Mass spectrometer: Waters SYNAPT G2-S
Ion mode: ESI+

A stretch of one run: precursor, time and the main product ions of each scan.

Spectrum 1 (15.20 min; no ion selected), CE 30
[
55.0545 : 2148
57.0702 : 10000
58.0657 : 1103
59.0497 : 640
67.0546 : 2935
69.0701 : 3059
71.0859 : 6914
73.0468 : 8022
79.0543 : 1172
81.0702 : 3701
83.0856 : 2803
85.1014 : 3674
87.0445 : 2371
89.0601 : 8594
91.0572 : 6069
93.0701 : 1626
95.0858 : 4314
97.1015 : 1611
100.1128 : 903
105.0699 : 3418
106.0654 : 686
107.0862 : 1162
109.1015 : 1967
117.0911 : 859
119.0857 : 809
121.1018 : 958
131.0859 : 821
133.0863 : 3601
133.1016 : 784
147.0661 : 1334
147.1169 : 1177
149.0450 : 787
283.2632 : 1013
298.3468 : 737
311.2946 : 1182
327.0784 : 1070
]

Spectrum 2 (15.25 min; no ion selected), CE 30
[
55.0545 : 2087
57.0702 : 10000
58.0657 : 1049
67.0546 : 2871
69.0701 : 2832
71.0859 : 6836
73.0469 : 5068
73.0653 : 742
79.0543 : 1188
81.0701 : 3396
83.0856 : 2859
85.1014 : 3665
87.0444 : 2131
89.0595 : 8472
91.0571 : 3865
93.0701 : 1642
95.0858 : 4312
97.1014 : 1649
100.1128 : 930
105.0699 : 3220
106.0655 : 755
107.0862 : 1016
109.1015 : 2136
117.0913 : 840
119.0858 : 805
121.1018 : 1081
131.0860 : 791
133.0863 : 3474
133.1015 : 759
135.1172 : 696
147.0661 : 765
147.1169 : 1001
283.2623 : 1118
298.3468 : 754
311.2947 : 1105
327.0784 : 966
]

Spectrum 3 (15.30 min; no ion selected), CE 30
[
55.0545 : 2084
57.0702 : 10000
58.0657 : 1125
59.0496 : 705
67.0546 : 2903
69.0701 : 3025
71.0859 : 6772
73.0468 : 3813
73.0653 : 743
79.0543 : 1096
81.0702 : 3542
83.0856 : 2905
85.1014 : 3813
87.0438 : 2156
89.0601 : 8560
91.0571 : 3445
93.0701 : 1737
95.0857 : 4368
97.1014 : 1467
100.1122 : 972
105.0705 : 3101
107.0862 : 1130
109.1014 : 2104
117.0912 : 873
119.0859 : 701
121.1019 : 1091
131.0860 : 886
133.0863 : 3494
133.1015 : 723
135.1171 : 685
147.0660 : 630
147.1169 : 980
283.2632 : 1345
298.3468 : 737
311.2946 : 1163
327.0784 : 966
]

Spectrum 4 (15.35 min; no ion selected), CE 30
[
55.0545 : 2441
57.0702 : 10000
58.0657 : 1071
59.0497 : 665
67.0546 : 3174
69.0701 : 2925
71.0859 : 6938
73.0468 : 3965
73.0653 : 765
79.0549 : 1215
81.0701 : 3611
83.0856 : 2954
85.1014 : 3831
87.0438 : 2449
89.0601 : 8408
91.0570 : 3235
93.0702 : 1726
95.0857 : 4924
97.1014 : 1748
100.1128 : 1031
105.0706 : 3569
107.0862 : 1249
109.1014 : 2268
117.0912 : 953
119.0858 : 829
121.1018 : 1154
131.0860 : 904
133.0862 : 3442
133.1015 : 646
135.1171 : 721
147.0660 : 778
147.1170 : 1064
283.2633 : 1302
298.3469 : 778
311.2948 : 1079
327.0779 : 871
]

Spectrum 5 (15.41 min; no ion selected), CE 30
[
55.0545 : 2444
57.0702 : 10000
58.0657 : 1024
67.0546 : 3254
69.0701 : 3289
71.0859 : 7158
73.0468 : 3882
73.0653 : 912
79.0548 : 1188
81.0702 : 3992
83.0856 : 3118
85.1014 : 3899
87.0439 : 2756
89.0601 : 9219
91.0564 : 3123
93.0701 : 1854
95.0858 : 4902
97.1014 : 1626
100.1122 : 945
105.0699 : 3469
107.0862 : 1159
109.1015 : 2375
117.0912 : 909
119.0857 : 882
121.1018 : 1317
131.0860 : 960
133.0863 : 3591
133.1016 : 760
135.1172 : 715
147.0661 : 712
147.1168 : 962
283.2633 : 1488
298.3471 : 770
309.2797 : 718
311.2947 : 1055
327.0781 : 808
]

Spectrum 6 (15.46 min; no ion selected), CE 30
[
55.0545 : 2490
57.0702 : 10000
58.0657 : 1065
59.0496 : 815
67.0546 : 3137
69.0701 : 3557
71.0859 : 6626
73.0469 : 3679
73.0653 : 886
79.0548 : 1185
81.0702 : 4028
83.0856 : 3074
85.1014 : 3457
87.0445 : 2593
89.0601 : 9097
91.0570 : 2971
93.0701 : 1879
95.0858 : 4971
97.1014 : 1750
100.1128 : 967
105.0699 : 3535
107.0862 : 1133
109.1015 : 2222
117.0913 : 806
119.0858 : 836
121.1018 : 1394
131.0860 : 934
133.0863 : 3745
133.1015 : 731
135.1171 : 724
147.0662 : 739
147.1170 : 933
283.2623 : 1832
298.3469 : 750
311.2949 : 1083
327.0786 : 762
]

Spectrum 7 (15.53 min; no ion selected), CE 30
[
55.0545 : 2428
57.0702 : 10000
58.0657 : 1237
67.0546 : 3171
69.0702 : 3923
71.0859 : 6235
73.0469 : 9487
79.0543 : 1429
81.0702 : 4180
83.0857 : 3552
85.1014 : 3440
87.0445 : 2678
89.0601 : 9238
91.0573 : 6763
93.0702 : 1997
95.0857 : 5273
97.1016 : 1960
100.1128 : 960
105.0706 : 3586
106.0656 : 783
107.0862 : 1244
109.1015 : 2671
117.0912 : 845
119.0857 : 849
121.1017 : 1460
123.1173 : 945
131.0860 : 1038
133.0864 : 3699
133.1016 : 765
135.1172 : 844
147.0662 : 1998
149.0450 : 1395
283.2632 : 1683
298.3470 : 812
309.2786 : 939
311.2949 : 1083
]

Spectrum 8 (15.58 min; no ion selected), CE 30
[
55.0545 : 2666
57.0702 : 10000
58.0657 : 1283
67.0546 : 3640
69.0702 : 4165
71.0859 : 7007
73.0468 : 6738
73.0653 : 908
79.0549 : 1613
81.0702 : 4724
83.0856 : 3860
85.1014 : 3999
87.0445 : 2627
89.0601 : 9878
91.0571 : 4941
93.0701 : 2146
95.0857 : 5635
97.1014 : 2128
100.1128 : 1207
105.0700 : 4014
107.0862 : 1290
109.1015 : 2654
117.0912 : 1119
119.0858 : 986
121.1018 : 1479
123.1172 : 877
131.0861 : 1096
133.0864 : 4104
133.1015 : 928
135.1171 : 905
147.0661 : 1566
149.0448 : 1198
283.2622 : 1704
298.3465 : 809
309.2785 : 967
311.2947 : 1224
]

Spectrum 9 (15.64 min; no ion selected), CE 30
[
55.0545 : 2625
57.0702 : 10000
58.0657 : 1116
67.0546 : 3665
69.0701 : 4094
71.0859 : 7119
73.0469 : 5879
73.0654 : 820
79.0543 : 1558
81.0701 : 4907
83.0856 : 3472
85.1014 : 3889
87.0444 : 2766
89.0600 : 9346
91.0571 : 4575
93.0701 : 2285
95.0858 : 5991
97.1015 : 2140
100.1128 : 1231
105.0698 : 3606
107.0862 : 1385
109.1014 : 2852
117.0913 : 966
119.0857 : 897
121.1018 : 1505
123.1172 : 853
131.0860 : 905
133.0863 : 3860
133.1016 : 836
135.1171 : 988
147.0662 : 1180
149.0449 : 972
264.2680 : 987
283.2622 : 1718
309.2796 : 880
311.2935 : 1017
]

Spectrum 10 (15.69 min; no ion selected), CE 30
[
55.0545 : 2898
57.0702 : 10000
58.0652 : 1270
67.0546 : 3945
69.0701 : 4307
71.0859 : 7188
73.0468 : 4116
73.0653 : 876
79.0549 : 1436
81.0701 : 4812
83.0856 : 3892
85.1015 : 4187
87.0445 : 2605
89.0600 : 9399
91.0570 : 3650
93.0701 : 2424
95.0858 : 5903
97.1015 : 2437
100.1123 : 1097
105.0705 : 3857
107.0861 : 1473
109.1015 : 2891
117.0911 : 986
119.0858 : 1003
121.1018 : 1556
123.1180 : 941
131.0861 : 1072
133.0864 : 4304
133.1015 : 954
135.1171 : 967
147.0660 : 974
264.2680 : 1324
283.2632 : 2725
298.3467 : 893
309.2784 : 847
311.2937 : 1365
]

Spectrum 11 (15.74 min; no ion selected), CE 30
[
55.0546 : 2666
57.0702 : 10000
58.0657 : 1071
59.0497 : 884
67.0546 : 3655
69.0702 : 4231
71.0859 : 6958
73.0468 : 2661
73.0653 : 814
79.0548 : 1451
81.0702 : 5083
83.0856 : 3794
85.1014 : 4023
87.0445 : 2766
89.0601 : 9346
91.0562 : 2390
93.0701 : 2076
95.0858 : 5884
97.1015 : 2014
100.1128 : 1077
105.0706 : 3696
107.0862 : 1472
109.1015 : 2749
117.0912 : 1057
119.0857 : 930
121.1018 : 1451
123.1179 : 767
131.0862 : 985
133.0864 : 4036
133.1015 : 931
135.1172 : 963
264.2681 : 986
283.2632 : 3508
284.2668 : 737
309.2796 : 1290
311.2949 : 1405
]

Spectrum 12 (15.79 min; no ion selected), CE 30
[
55.0545 : 2659
57.0702 : 10000
58.0653 : 1053
59.0496 : 1006
67.0546 : 3757
69.0701 : 4231
71.0859 : 6934
73.0469 : 9985
79.0543 : 1511
81.0702 : 4802
83.0856 : 4050
85.1014 : 3953
87.0439 : 2834
89.0601 : 9121
91.0573 : 6782
93.0701 : 2122
95.0858 : 5850
97.1015 : 2124
100.1128 : 952
105.0699 : 3574
107.0862 : 1243
109.1015 : 2703
117.0912 : 1146
119.0858 : 842
121.1018 : 1575
123.1173 : 903
131.0860 : 964
133.0864 : 4121
135.1172 : 875
147.0661 : 1869
149.0449 : 1193
283.2624 : 4219
284.2665 : 895
298.3471 : 877
309.2796 : 1993
311.2949 : 1465
]
